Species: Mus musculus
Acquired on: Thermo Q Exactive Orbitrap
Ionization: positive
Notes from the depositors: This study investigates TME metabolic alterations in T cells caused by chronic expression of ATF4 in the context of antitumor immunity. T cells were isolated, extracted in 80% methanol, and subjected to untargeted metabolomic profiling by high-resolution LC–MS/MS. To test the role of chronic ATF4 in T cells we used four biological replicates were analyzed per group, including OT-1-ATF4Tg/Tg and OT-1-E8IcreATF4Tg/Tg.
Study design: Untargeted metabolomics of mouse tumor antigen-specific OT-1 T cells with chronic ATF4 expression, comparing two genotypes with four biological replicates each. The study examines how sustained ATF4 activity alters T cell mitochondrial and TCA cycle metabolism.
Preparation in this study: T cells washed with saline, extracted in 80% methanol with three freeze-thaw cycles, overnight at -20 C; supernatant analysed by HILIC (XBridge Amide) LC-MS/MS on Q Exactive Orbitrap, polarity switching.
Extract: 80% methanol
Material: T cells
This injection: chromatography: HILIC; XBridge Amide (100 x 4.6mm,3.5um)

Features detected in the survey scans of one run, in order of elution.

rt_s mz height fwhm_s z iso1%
1544 258.1346 2.5e4 23 - -
1544 230.1299 2.4e4 16 - -
1545 132.0970 1.1e5 29 - -
1545 83.0813 3.3e4 9 - -
1545 255.1237 2.4e4 7 - -
1546 82.0526 4.2e5 15 - -
1548 176.1392 2.3e4 2 - -
1548 81.0528 3.0e4 12 - -
1550 82.0526 4.3e5 10 - -
1551 83.0686 1.2e5 3 - -
1552 83.0517 1.1e5 10 - -
1553 164.1434 2.5e4 8 - -
1556 124.0915 4.3e4 5 - -
1558 421.3166 1.3e5 4 - -
1558 376.2578 1.3e5 2 - -
1558 434.3115 4.2e4 3 - -
